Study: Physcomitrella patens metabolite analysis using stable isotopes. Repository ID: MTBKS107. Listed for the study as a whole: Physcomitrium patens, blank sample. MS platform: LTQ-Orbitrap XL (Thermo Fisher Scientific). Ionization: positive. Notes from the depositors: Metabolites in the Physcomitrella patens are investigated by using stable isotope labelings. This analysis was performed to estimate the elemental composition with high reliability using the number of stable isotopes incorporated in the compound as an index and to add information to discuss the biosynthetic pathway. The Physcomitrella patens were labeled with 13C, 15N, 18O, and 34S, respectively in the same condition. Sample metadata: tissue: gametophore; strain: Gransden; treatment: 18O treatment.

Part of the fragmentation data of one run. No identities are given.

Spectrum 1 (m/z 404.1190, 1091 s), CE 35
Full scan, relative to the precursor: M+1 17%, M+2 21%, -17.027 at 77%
top (>50%): 386.7575
mid (5-20%): 351.0244 357.8833 385.4746
low (<5%): 248.8310 369.0140

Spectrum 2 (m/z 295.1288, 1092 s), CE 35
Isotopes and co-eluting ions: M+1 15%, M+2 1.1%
top (>50%): 166.0860
high (20-50%): 120.1218
mid (5-20%): 167.1761 238.1018 278.1141

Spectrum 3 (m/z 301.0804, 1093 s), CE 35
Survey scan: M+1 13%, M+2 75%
top (>50%): 163.1337 165.0558
mid (5-20%): 215.1769 283.0594
low (<5%): 240.8952 250.3141

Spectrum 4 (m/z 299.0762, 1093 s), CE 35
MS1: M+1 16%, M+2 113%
top (>50%): 163.0737
mid (5-20%): 253.0807 281.0182

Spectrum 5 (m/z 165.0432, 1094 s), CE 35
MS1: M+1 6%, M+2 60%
top (>50%): 145.0154 147.1256
low (<5%): 135.1257 163.0580

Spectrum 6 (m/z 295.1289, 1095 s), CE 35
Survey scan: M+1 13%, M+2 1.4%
top (>50%): 166.1171
high (20-50%): 120.1595
mid (5-20%): 167.1380 223.7774 238.0038 278.1082

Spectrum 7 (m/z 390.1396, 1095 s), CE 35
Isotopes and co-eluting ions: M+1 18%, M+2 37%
top (>50%): 189.0202 191.0612 233.0797 318.8614 336.9097
high (20-50%): 149.1399 215.0212 301.0740 355.0299
mid (5-20%): 230.9402 248.0836 248.9896 261.1971 266.1003

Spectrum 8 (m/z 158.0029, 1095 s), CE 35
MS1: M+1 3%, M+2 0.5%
top (>50%): 117.0256
high (20-50%): 106.9871

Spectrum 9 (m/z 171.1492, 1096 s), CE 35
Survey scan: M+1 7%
top (>50%): 153.0599
high (20-50%): 143.1724
mid (5-20%): 93.1048 101.0835 111.1330 126.1165 127.1362 129.1438 135.1608 141.0960 153.9561
low (<5%): 58.0864 113.0140 147.8138

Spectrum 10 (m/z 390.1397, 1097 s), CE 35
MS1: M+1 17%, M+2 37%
top (>50%): 189.0613 191.0861 233.1067 318.9179 336.8852
high (20-50%): 149.1288 215.0711 248.0776 266.0102 301.0214 354.8034
mid (5-20%): 173.0640 230.9567 249.0710

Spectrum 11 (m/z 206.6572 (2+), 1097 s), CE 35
top (>50%): 130.1351 224.1861
mid (5-20%): 126.2227 173.2300 240.2123 341.3029
low (<5%): 225.2282

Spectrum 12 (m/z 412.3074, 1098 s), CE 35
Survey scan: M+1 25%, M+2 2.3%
top (>50%): 283.1770 353.2122
high (20-50%): 325.3540

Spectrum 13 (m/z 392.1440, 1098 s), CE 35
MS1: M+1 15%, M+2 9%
top (>50%): 149.0492 189.0398 193.0461 235.2229 320.9938 339.0134
high (20-50%): 151.1644 217.1718 234.2184 266.0327 302.9809 320.1090 337.9557 357.0094

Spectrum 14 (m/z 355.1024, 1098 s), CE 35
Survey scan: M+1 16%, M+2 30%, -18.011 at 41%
top (>50%): 215.2159 233.1222 319.1278 337.1006
high (20-50%): 267.0595 291.0352 296.0825
mid (5-20%): 189.1841 255.2995 256.2142 284.3012 309.8043 318.1641 336.3917

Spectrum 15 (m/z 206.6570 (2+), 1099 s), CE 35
top (>50%): 130.1109 224.2328
mid (5-20%): 126.1804 131.1579 173.1825 225.2959 240.1812 341.3492

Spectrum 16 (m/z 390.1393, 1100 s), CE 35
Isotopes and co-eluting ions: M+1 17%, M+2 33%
top (>50%): 189.0270 191.0982 233.0783 319.0198 336.9047
high (20-50%): 149.0906 215.0723 301.0075 354.8604
mid (5-20%): 127.0056 173.0986 230.9287 248.0511 266.1146

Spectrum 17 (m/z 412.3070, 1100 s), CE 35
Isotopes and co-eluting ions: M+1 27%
top (>50%): 283.1622 353.1997
high (20-50%): 325.2895

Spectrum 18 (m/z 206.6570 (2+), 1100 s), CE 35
top (>50%): 130.1081 224.1914
mid (5-20%): 126.1144 131.1363 173.1642 225.2316 240.1721 341.2082

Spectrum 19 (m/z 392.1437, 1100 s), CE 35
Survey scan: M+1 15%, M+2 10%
top (>50%): 149.0593 189.0142 193.1494 235.0819 321.0446 337.9094 338.9476
high (20-50%): 151.1378 191.1759 192.0474 234.0990 303.1175 320.1481 357.0176

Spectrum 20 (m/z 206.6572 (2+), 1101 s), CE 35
top (>50%): 130.0962 224.1844
high (20-50%): 126.1240
mid (5-20%): 131.1299 173.2481 225.2186 240.2399 341.3076

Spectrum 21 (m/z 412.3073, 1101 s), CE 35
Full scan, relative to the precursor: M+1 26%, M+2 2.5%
top (>50%): 283.1985 353.2262
high (20-50%): 325.2773

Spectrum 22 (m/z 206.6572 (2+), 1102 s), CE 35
top (>50%): 130.0853 224.1602
mid (5-20%): 126.1888 131.1257 173.2448 225.2334 240.1710 341.2874

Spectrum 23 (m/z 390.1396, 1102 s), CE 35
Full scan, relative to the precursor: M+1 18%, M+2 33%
top (>50%): 189.1286 191.0825 233.0717 318.9886 336.9096
high (20-50%): 149.0708 215.0937 248.0976 301.0002 354.9591
mid (5-20%): 173.1417 231.0063 266.1560 318.3532

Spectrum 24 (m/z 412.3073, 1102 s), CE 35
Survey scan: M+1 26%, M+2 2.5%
top (>50%): 283.2255 353.2448
high (20-50%): 284.1815 325.2615 354.2422
mid (5-20%): 326.2778

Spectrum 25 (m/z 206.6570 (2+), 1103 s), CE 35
top (>50%): 130.1104 224.1942
mid (5-20%): 126.1495 131.1241 173.2450 225.2704 240.2024 341.2655

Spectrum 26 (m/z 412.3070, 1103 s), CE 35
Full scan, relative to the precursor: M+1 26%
top (>50%): 283.1989 353.2595
high (20-50%): 325.2440

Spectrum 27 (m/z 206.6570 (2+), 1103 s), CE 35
top (>50%): 130.0824 224.2032
mid (5-20%): 126.1715 131.1501 173.2689 225.2830 240.1508 341.2393

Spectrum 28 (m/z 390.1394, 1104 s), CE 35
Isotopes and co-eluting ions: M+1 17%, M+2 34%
top (>50%): 189.0203 191.1950 233.0908 318.9419 336.8902
high (20-50%): 149.1462 215.0592 301.0062 354.8797
mid (5-20%): 173.1741 230.9713 248.0680 266.1099 318.2395

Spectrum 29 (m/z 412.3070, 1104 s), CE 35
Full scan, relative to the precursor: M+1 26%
top (>50%): 283.1612 353.2362 354.2377
high (20-50%): 284.2141 325.2987
mid (5-20%): 326.2443

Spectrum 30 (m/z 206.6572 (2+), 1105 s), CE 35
top (>50%): 130.1278 224.1412
mid (5-20%): 126.1642 131.1999 173.2051 225.1891 240.2168 341.2898

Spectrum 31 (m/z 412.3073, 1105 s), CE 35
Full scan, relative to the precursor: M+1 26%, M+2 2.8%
top (>50%): 283.1342 353.2028
high (20-50%): 325.2925

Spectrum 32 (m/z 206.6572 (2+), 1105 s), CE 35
top (>50%): 130.0912 224.1620
mid (5-20%): 126.1756 131.1002 173.2223 225.2942 240.1276 341.3277
low (<5%): 283.1090

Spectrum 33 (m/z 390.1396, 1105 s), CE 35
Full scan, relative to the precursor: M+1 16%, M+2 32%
top (>50%): 189.0794 191.0714 233.0863 319.0823 336.9329
high (20-50%): 149.0824 215.1115 248.0825 265.9661 301.1158 354.8506
mid (5-20%): 173.0671 230.9958 318.3051

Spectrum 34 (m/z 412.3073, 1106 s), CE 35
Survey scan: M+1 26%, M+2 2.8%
top (>50%): 283.2509 353.2766
high (20-50%): 325.2625 354.2474
mid (5-20%): 284.1992 326.2827

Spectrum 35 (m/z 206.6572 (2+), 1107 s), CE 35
top (>50%): 130.1130 224.1881
mid (5-20%): 126.1524 131.2427 173.2459 225.1428 240.1840 341.2689

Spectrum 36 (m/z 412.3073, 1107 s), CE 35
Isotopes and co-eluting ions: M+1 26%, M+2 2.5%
top (>50%): 283.1631 353.2007
high (20-50%): 325.2831

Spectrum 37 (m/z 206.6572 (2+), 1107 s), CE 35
top (>50%): 130.1130 224.2072
mid (5-20%): 126.1793 131.2092 173.2476 225.2736 240.1493 341.2841

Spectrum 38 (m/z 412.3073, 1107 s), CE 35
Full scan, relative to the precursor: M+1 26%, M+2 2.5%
top (>50%): 283.1931 353.2281 354.2490
high (20-50%): 284.3154 325.2727
mid (5-20%): 326.3176

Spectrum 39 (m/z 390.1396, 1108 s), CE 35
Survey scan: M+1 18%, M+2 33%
top (>50%): 189.0826 191.0623 233.0757 318.8540 336.9221
high (20-50%): 149.1536 215.0803 248.1030 266.0358 301.0869 355.0644
mid (5-20%): 173.0884 231.0758 330.1907

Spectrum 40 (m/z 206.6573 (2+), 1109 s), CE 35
top (>50%): 130.1134 224.2018
mid (5-20%): 126.1607 131.0923 173.2418 225.2397 240.2260 341.1998

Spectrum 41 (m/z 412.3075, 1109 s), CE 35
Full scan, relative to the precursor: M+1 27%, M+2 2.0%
top (>50%): 283.2085 353.1831
high (20-50%): 325.3410

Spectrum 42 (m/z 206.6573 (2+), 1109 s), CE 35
top (>50%): 130.1023 224.1675
mid (5-20%): 126.2416 131.0867 173.2432 225.3005 240.2103 341.2100

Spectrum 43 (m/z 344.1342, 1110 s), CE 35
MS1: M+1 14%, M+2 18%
top (>50%): 147.0789 165.0120
mid (5-20%): 180.1409 182.0134 308.9179
low (<5%): 308.2188 327.0601

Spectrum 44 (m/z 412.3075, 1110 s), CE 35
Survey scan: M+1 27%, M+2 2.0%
top (>50%): 284.2083 354.2545
high (20-50%): 283.1519 326.2726 353.1853

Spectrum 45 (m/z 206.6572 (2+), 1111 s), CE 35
top (>50%): 130.1110 224.1660
mid (5-20%): 126.1810 131.1098 173.2121 225.1830 240.1906 341.2155

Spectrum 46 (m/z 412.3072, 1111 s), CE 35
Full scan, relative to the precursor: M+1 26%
top (>50%): 283.1870 353.2403
high (20-50%): 325.2654

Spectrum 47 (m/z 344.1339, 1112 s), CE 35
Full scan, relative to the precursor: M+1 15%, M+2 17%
top (>50%): 147.1284 165.0454
mid (5-20%): 180.0842 181.8799 308.8315

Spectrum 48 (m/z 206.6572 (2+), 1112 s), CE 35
top (>50%): 130.1067 224.2413
mid (5-20%): 126.1503 131.1377 173.2717 225.1846 240.1788 341.2417

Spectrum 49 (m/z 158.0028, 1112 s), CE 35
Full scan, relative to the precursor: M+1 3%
top (>50%): 117.0129
high (20-50%): 107.0212

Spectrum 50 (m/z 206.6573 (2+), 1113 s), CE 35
top (>50%): 130.1127 224.2093
mid (5-20%): 126.1721 131.1595 173.1415 225.1722 240.1596 341.2520

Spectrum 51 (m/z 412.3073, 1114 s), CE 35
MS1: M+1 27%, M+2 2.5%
top (>50%): 353.2093
high (20-50%): 283.1899
mid (5-20%): 325.2998

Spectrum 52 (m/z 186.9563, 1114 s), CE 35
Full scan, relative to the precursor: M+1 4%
top (>50%): 145.9606
high (20-50%): 114.9485 124.9824 142.9913
mid (5-20%): 97.0417 128.9926 163.9220

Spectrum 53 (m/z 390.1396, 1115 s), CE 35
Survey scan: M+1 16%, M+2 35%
top (>50%): 189.0184 191.0604 233.1230 318.9181 336.8765
high (20-50%): 149.1568 215.1598 248.0416 265.9812 300.9948 354.8321
mid (5-20%): 230.1846 231.0275 380.4232

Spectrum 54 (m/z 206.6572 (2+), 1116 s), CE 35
top (>50%): 130.1298 224.1373
mid (5-20%): 126.1420 131.1275 173.1897 225.1587 240.2563 341.3053

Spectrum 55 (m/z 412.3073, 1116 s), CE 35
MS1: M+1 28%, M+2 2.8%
top (>50%): 353.2266
mid (5-20%): 283.1982 325.2430

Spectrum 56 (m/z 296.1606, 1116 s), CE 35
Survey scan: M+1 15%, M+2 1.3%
top (>50%): 162.1039
high (20-50%): 278.2102
low (<5%): 204.2054

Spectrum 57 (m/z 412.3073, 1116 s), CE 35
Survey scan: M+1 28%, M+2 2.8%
top (>50%): 353.2544 354.2757
mid (5-20%): 325.2817
low (<5%): 283.2186 326.3529

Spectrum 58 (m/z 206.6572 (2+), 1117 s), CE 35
top (>50%): 130.1357 224.1710
mid (5-20%): 126.1654 131.1467 173.1785 225.2861 240.1707 341.2706

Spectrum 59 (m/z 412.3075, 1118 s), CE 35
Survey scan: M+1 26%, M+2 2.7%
top (>50%): 353.2798
mid (5-20%): 325.3007 354.2761
low (<5%): 283.1990

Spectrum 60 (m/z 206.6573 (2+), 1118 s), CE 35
top (>50%): 130.1096 224.1639
mid (5-20%): 126.1338 173.2299 225.3027 240.1785 341.2353
low (<5%): 131.1148

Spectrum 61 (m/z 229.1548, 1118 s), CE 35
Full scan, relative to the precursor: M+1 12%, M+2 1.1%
top (>50%): 212.1184
high (20-50%): 100.1654
mid (5-20%): 183.2158

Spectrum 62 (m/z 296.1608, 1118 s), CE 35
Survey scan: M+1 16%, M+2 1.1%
top (>50%): 162.1346
high (20-50%): 278.1783

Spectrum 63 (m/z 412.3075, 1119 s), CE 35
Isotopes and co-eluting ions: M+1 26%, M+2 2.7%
top (>50%): 353.2711
high (20-50%): 354.2325
mid (5-20%): 325.3235
low (<5%): 283.2357 326.3092

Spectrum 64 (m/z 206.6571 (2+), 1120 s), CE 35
top (>50%): 130.0998 224.1774
mid (5-20%): 126.1612 131.0869 173.2745 225.2138 240.1804 341.3374

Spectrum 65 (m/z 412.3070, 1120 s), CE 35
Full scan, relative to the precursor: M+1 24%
top (>50%): 353.2721
mid (5-20%): 325.3051
low (<5%): 283.2312

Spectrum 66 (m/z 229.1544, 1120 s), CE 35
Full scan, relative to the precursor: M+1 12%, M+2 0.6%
top (>50%): 212.1506
mid (5-20%): 183.2310

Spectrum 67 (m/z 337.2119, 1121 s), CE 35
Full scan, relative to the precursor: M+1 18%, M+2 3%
top (>50%): 136.1002 182.0747 250.1389
high (20-50%): 162.0648 165.1152 208.0431 232.0767 278.2205
mid (5-20%): 126.1319 147.1572 180.0272 233.1323 291.2473 318.9783

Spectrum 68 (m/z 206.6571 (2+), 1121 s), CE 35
top (>50%): 130.1549 224.1804
mid (5-20%): 126.1555 131.1947 173.2847 225.3066 240.1641 341.2717

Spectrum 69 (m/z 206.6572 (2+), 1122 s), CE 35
top (>50%): 130.0985 224.1815
mid (5-20%): 126.1497 131.1538 173.1877 225.1649 240.1942 341.2794

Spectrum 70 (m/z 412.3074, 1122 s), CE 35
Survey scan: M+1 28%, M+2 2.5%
top (>50%): 353.2379
mid (5-20%): 325.2526
low (<5%): 283.2177

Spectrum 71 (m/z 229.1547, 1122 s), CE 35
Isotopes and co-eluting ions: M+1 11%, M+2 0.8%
top (>50%): 212.1184
high (20-50%): 100.1189
mid (5-20%): 183.1569

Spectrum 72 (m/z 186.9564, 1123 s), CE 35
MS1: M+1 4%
top (>50%): 145.9788
high (20-50%): 114.9621 124.9775
mid (5-20%): 97.0334 129.0595 143.0145 163.9376
low (<5%): 88.0688 168.9725

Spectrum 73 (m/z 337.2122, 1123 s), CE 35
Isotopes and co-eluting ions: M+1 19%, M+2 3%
top (>50%): 136.0789 182.1034 208.1681 250.0951
high (20-50%): 162.1847 165.0891 232.1461 319.0606
mid (5-20%): 119.1418 173.1491 233.2022 278.2609 291.1321 309.0479

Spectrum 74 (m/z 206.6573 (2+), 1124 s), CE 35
top (>50%): 130.1092 224.1946
mid (5-20%): 126.1932 131.1127 173.2213 225.1943 240.1435 341.2451

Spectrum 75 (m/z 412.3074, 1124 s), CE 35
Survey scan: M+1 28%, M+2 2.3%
top (>50%): 353.2209
mid (5-20%): 283.2328 325.3043

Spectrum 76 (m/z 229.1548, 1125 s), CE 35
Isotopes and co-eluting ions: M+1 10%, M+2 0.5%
top (>50%): 212.1631
mid (5-20%): 183.1882 211.0664
low (<5%): 187.9518

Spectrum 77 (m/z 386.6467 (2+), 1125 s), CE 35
top (>50%): 377.6222
low (<5%): 363.5868

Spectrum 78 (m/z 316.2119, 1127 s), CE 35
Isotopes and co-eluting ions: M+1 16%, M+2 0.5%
top (>50%): 102.1169
high (20-50%): 123.1194
mid (5-20%): 184.1129
low (<5%): 115.0423 297.0523 298.1093

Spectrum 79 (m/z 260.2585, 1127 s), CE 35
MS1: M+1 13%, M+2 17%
top (>50%): 95.1284
high (20-50%): 219.0406 242.1991
mid (5-20%): 79.1077 123.1499 236.8209 243.1286
low (<5%): 197.1323

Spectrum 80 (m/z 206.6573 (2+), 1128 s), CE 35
top (>50%): 130.1240 224.1570
mid (5-20%): 126.1717 131.0975 165.0470 173.2863 225.2169 240.2546 341.2942

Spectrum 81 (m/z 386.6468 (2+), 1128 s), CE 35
top (>50%): 377.6903
low (<5%): 363.6975

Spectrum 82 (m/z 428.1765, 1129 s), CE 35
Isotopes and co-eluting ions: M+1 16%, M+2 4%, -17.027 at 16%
top (>50%): 392.9472
mid (5-20%): 374.8886 394.0329
low (<5%): 356.8750 410.7968

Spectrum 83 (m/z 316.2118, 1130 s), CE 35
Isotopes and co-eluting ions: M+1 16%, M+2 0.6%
top (>50%): 102.1125
high (20-50%): 123.1598
mid (5-20%): 184.1636
low (<5%): 130.1193 133.0075 254.9664 298.1848

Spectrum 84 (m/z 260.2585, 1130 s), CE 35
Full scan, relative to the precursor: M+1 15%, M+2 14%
top (>50%): 81.0980 242.2982
high (20-50%): 218.7977
mid (5-20%): 77.0287 100.0725 200.2054 214.1726 215.0252 236.8707 243.1778 251.0562
low (<5%): 85.0433 185.9272 239.8861

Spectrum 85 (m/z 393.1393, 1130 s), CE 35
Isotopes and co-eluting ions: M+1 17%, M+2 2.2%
top (>50%): 356.9826 374.9026
high (20-50%): 328.9811 331.1473 347.0103
mid (5-20%): 127.1157 149.1032 231.0040 346.3771 356.3696
low (<5%): 150.1702 173.1530 311.1522 339.2712

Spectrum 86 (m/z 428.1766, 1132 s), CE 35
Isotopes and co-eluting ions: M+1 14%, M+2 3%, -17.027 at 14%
top (>50%): 392.9261
mid (5-20%): 374.9578
low (<5%): 356.9832

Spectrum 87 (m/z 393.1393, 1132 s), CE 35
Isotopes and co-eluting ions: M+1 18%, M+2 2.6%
top (>50%): 346.8458 356.9547 374.9080
high (20-50%): 329.1180 331.1223
mid (5-20%): 127.0573 149.0471 230.9953 328.3226 339.1815 346.1993 356.2569
low (<5%): 150.1096 253.1293

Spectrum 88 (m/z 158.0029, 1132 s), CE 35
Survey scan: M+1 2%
top (>50%): 117.0234
high (20-50%): 107.0062

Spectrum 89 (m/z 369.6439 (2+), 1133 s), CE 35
top (>50%): 360.7798
high (20-50%): 301.2397
mid (5-20%): 164.0905 271.2504 287.3269 292.1172 309.0324 331.0862 346.6366 347.2733 468.1497 555.2242
low (<5%): 150.1071 309.7111

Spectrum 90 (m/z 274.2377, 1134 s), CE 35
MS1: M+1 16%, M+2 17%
top (>50%): 119.1346 161.1546 256.2571
high (20-50%): 137.1565 179.1850 196.2488
mid (5-20%): 99.1240 107.1182 121.1611 123.0710 224.2178
low (<5%): 197.1375 210.8977 233.0138

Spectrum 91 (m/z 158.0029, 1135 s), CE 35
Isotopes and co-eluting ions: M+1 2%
top (>50%): 117.0075
high (20-50%): 107.0585
